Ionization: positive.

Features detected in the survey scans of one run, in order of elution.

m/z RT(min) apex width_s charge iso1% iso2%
538.516 14.87 4.8e1 7 - - -
518.455 14.87 4.6e1 14 - - -
536.497 14.87 4.2e1 5 - - -
357.252 14.87 3.7e1 6 - - -
549.504 14.87 3.4e1 8 - - -
223.986 14.88 7.5e1 88 - - -
542.432 14.88 6.0e1 7 - - -
556.433 14.88 5.9e1 8 - - -
562.524 14.88 4.7e1 6 - - -
519.451 14.88 4.6e1 3 - - -
557.447 14.88 3.4e1 6 - - -
438.381 14.89 7.1e1 3 - - -
335.270 14.89 5.6e1 5 - - -
568.572 14.89 3.5e1 9 - - -
409.352 14.89 3.4e1 10 - - -
546.495 14.89 3.0e1 5 - - -
614.487 14.90 9.4e1 8 - - -
440.354 14.90 8.4e1 2 - - -
492.443 14.90 7.4e1 12 - - -
501.401 14.90 3.9e1 8 - - -
551.513 14.90 3.7e1 3 - - -
591.544 14.90 3.2e1 5 - - -
478.429 14.91 7.6e1 8 - - -
419.343 14.91 7.0e1 9 - - -
422.355 14.91 4.1e1 3 - - -
598.495 14.91 3.1e1 4 - - -
702.533 14.92 7.4e1 4 - - -
499.403 14.92 4.3e1 5 - - -
616.461 14.92 4.1e1 4 - - -
593.551 14.92 3.6e1 4 - - -
588.535 14.92 3.6e1 5 - - -
284.908 14.93 7.2e1 26 - - -
438.376 14.93 7.2e1 3 - - -
546.480 14.93 4.5e1 4 - - -
448.370 14.93 3.5e1 6 - - -
609.605 14.93 3.0e1 9 - - -
584.467 14.93 5.2e1 6 - - -
487.379 14.93 5.0e1 12 - - -
552.545 14.93 4.9e1 4 - - -
477.408 14.93 4.8e1 3 - - -
535.497 14.93 3.5e1 6 - - -
646.616 14.93 3.0e1 4 - - -
527.424 14.94 4.8e1 2 - - -
495.457 14.94 4.3e1 4 - - -
503.426 14.94 4.1e1 7 - - -
473.370 14.94 3.7e1 6 - - -
434.359 14.94 3.2e1 4 - - -
271.281 14.94 3.0e1 8 - - -
283.279 14.95 9.9e1 12 - - -
510.490 14.95 4.3e1 5 - - -
488.411 14.95 3.4e1 4 - - -
624.640 14.95 3.2e1 5 - - -
592.571 14.96 5.6e1 3 - - -
453.400 14.96 5.3e1 8 - - -
505.449 14.96 4.6e1 6 - - -
646.594 14.96 4.2e1 4 - - -
409.346 14.96 3.9e1 6 - - -
686.510 14.96 3.5e1 6 - - -
539.515 14.96 3.0e1 8 - - -
660.499 14.96 3.0e1 5 - - -
482.392 14.97 6.6e1 7 - - -
556.445 14.97 6.1e1 5 - - -
571.460 14.97 6.1e1 3 - - -
490.423 14.97 5.9e1 7 - - -
479.431 14.97 5.4e1 4 - - -
615.499 14.97 5.1e1 6 - - -
436.377 14.97 3.7e1 10 - - -
575.519 14.97 3.3e1 4 - - -
467.417 14.98 6.7e1 5 - - -
580.566 14.98 5.0e1 5 - - -
468.371 14.98 4.6e1 6 - - -
174.957 14.98 4.4e1 25 - - -
686.525 14.98 4.3e1 9 - - -
659.516 14.98 4.1e1 6 - - -
455.429 14.98 3.2e1 5 - - -
335.270 14.98 5.8e1 3 - - -
245.877 14.98 4.8e1 8 - - -
451.382 14.98 4.6e1 5 - - -
357.256 14.98 3.9e1 18 - - -
632.599 14.98 3.6e1 7 - - -
598.449 14.98 3.3e1 4 - - -
504.444 14.99 7.5e1 13 - - -
366.319 14.99 6.1e1 5 - - -
396.326 14.99 5.5e1 5 - - -
443.330 14.99 5.1e1 5 - - -
608.591 14.99 5.0e1 5 - - -
470.456 14.99 4.4e1 3 - - -
634.615 14.99 4.3e1 7 - - -
437.373 14.99 4.2e1 4 - - -
574.522 14.99 4.1e1 5 - - -
474.399 14.99 3.7e1 4 - - -
496.444 15.00 1.0e2 5 - - -
614.479 15.00 9.9e1 14 - - -
419.343 15.00 8.4e1 3 - - -
422.365 15.00 6.0e1 4 - - -
366.314 15.00 5.7e1 8 - - -
450.390 15.00 5.4e1 10 - - -
483.455 15.00 5.0e1 7 - - -
459.337 15.00 4.2e1 4 - - -
513.408 15.00 3.9e1 3 - - -
